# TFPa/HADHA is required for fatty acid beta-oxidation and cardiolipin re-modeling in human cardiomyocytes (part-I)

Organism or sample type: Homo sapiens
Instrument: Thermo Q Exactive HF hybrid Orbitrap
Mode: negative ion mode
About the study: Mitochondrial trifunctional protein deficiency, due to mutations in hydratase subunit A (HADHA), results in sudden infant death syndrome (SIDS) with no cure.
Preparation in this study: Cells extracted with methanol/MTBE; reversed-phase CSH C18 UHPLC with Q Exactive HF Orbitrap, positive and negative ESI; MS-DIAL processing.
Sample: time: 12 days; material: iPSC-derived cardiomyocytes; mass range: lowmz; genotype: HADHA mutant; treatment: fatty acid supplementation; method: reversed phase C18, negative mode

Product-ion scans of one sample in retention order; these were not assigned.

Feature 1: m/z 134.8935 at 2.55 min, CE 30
134.8637:5 134.8936:100

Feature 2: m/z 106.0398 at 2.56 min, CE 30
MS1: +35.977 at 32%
94.3261:3 95.1128:3 98.2122:3 106.0398:100

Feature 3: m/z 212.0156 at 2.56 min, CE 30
92.0493:27 136.0427:23 141.0004:31 146.0964:43 148.1122:100 156.0112:19

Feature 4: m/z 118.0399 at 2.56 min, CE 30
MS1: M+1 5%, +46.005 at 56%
91.0286:35 100.9247:61 118.0398:100

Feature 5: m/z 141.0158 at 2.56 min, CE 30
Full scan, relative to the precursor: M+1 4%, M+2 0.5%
141.0196:100 141.0444:41

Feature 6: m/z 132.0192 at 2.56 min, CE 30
76.0488:41 77.0130:100 91.0287:99 132.0190:58

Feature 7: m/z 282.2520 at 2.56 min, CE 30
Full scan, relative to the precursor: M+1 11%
81.0488:1 219.2211:3 268.9330:1 282.2522:100

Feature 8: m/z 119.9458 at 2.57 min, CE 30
89.5329:100

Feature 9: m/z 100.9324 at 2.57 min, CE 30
99.9246:72 100.9323:100 100.9666:1

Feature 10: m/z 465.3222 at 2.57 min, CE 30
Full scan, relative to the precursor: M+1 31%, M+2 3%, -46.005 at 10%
71.7982:34 86.9305:32 87.6137:30 144.5034:28 146.8686:29 186.2883:33 218.0255:100

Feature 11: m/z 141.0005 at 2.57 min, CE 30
72.8273:91 100.7800:94 112.1289:100 124.7782:92

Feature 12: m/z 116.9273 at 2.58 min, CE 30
99.9245:23 116.9272:100

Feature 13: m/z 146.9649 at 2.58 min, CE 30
72.4657:87 102.3741:84 111.3286:100 112.3436:88 135.6776:93

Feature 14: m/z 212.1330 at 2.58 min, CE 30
92.0494:30 134.0272:6 136.0427:20 141.0004:31 146.0965:46 148.1122:100 156.0113:24

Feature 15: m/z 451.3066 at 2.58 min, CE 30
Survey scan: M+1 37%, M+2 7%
91.8999:76 104.8593:100 164.9448:72 237.2478:71 412.1263:73

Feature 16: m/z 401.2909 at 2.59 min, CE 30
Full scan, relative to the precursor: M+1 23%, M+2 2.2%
82.0558:48 107.1925:42 128.9400:44 219.5046:100 252.3621:49 331.6563:58

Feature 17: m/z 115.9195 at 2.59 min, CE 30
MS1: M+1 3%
89.0133:56 99.9246:38 115.9196:100

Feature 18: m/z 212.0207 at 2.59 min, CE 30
92.0493:25 136.0427:21 141.0005:30 146.0966:51 148.1122:100 156.0115:21

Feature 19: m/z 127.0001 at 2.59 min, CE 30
72.9604:100

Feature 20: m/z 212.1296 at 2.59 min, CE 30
92.0493:31 134.0269:6 136.0427:24 141.0004:32 146.0965:47 148.1122:100 156.0115:19

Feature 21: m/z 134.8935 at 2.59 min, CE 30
99.9244:2 118.4219:1 134.8936:100

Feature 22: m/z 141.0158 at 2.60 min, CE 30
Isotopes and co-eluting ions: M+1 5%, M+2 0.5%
70.6775:30 86.1606:29 141.0198:100

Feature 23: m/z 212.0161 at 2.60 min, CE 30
92.0493:30 134.0270:6 136.0426:22 141.0005:28 146.0965:44 148.1121:100 156.0114:21

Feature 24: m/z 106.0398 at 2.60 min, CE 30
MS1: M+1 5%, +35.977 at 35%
106.0399:100

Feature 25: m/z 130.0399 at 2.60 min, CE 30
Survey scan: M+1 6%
89.0130:28 130.0398:100

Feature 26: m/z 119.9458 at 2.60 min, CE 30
73.0703:88 97.9165:100 101.9938:99

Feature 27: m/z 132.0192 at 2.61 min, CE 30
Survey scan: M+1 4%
77.0132:82 91.0288:100 96.9472:47

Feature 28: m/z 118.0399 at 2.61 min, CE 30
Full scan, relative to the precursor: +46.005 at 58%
91.0290:61 100.9249:54 118.0402:100

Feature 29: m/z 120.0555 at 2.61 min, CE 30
84.2999:5 85.4716:5 120.0556:100

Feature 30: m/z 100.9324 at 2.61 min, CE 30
99.9246:85 100.9323:100 100.9661:1 101.0599:1

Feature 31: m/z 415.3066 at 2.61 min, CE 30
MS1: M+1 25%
73.6472:28 74.1912:29 101.9516:27 218.0257:100

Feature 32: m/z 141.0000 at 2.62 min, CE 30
73.3407:98 124.2800:94 126.6977:95 130.0108:100

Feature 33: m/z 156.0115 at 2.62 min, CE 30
79.9799:2 92.0493:39 129.0447:4 156.0115:100

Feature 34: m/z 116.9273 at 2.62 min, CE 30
90.0083:2 99.9246:21 116.9272:100

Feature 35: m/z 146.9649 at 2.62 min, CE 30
70.9700:89 77.0513:83 116.2081:100

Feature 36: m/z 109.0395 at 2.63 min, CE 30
71.8779:17 78.9469:16 82.0286:66 89.8610:15 109.0395:100

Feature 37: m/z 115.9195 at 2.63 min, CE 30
89.0133:47 99.9248:13 115.9197:100

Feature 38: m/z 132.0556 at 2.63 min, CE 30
77.0132:38 91.0289:37 100.0726:16 105.0439:21 132.0556:100

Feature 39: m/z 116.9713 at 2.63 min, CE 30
90.0083:8 99.9246:100

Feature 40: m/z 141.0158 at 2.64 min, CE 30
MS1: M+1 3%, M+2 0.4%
97.2935:27 114.0085:37 121.5093:25 141.0193:100

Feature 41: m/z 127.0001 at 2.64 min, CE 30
86.2237:100 101.6503:92

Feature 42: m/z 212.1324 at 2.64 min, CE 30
92.0493:30 134.0269:6 136.0427:21 141.0005:31 146.0966:43 148.1121:100 156.0115:19

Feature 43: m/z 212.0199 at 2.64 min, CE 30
92.0492:27 136.0427:20 141.0004:32 146.0965:47 148.1121:100 156.0114:20

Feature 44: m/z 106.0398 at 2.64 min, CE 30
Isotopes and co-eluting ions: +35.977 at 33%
90.0082:3 106.0399:100

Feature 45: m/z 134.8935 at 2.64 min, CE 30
84.2799:1 92.7253:1 134.8936:100

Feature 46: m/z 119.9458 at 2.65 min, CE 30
109.0577:100

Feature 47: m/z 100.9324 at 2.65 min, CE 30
99.9246:80 100.9323:100 100.9662:1 101.0591:1

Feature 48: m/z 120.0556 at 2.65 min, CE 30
79.0287:6 85.3756:8 100.1684:6 106.7986:6 120.0555:100

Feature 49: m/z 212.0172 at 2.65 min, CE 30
92.0493:25 134.0269:5 136.0426:18 141.0004:29 146.0965:38 148.1122:100 156.0117:19

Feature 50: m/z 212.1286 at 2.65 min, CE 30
92.0493:30 136.0426:22 141.0004:32 146.0965:44 148.1122:100 156.0115:21

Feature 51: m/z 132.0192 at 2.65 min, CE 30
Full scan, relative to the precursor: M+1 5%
73.0589:26 77.0131:100 91.0291:100 132.0201:27

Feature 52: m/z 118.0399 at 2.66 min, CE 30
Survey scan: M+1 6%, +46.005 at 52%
91.0288:41 100.9248:58 105.9076:9 118.0399:100

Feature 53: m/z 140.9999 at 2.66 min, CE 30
70.2518:89 79.4922:86 88.1610:98 96.1207:84 111.3785:97 125.0433:100

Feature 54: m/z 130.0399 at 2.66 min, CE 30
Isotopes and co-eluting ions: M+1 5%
89.0132:49 130.0405:100

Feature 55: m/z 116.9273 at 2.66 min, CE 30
90.0083:2 99.9245:24 116.9272:100

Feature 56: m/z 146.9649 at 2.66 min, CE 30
81.0518:92 82.4673:87 96.8939:100

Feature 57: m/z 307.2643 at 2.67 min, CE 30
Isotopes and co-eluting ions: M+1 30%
116.9709:1 118.9681:1 224.9336:1 307.2644:100

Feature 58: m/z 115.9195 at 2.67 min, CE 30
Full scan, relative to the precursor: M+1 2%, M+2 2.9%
89.0133:70 99.9247:11 115.9196:100

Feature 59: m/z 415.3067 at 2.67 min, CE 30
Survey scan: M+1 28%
74.3841:68 88.5447:67 220.0180:100 249.1926:69

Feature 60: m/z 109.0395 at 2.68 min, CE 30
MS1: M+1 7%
81.0443:16 82.0288:27 109.0395:100
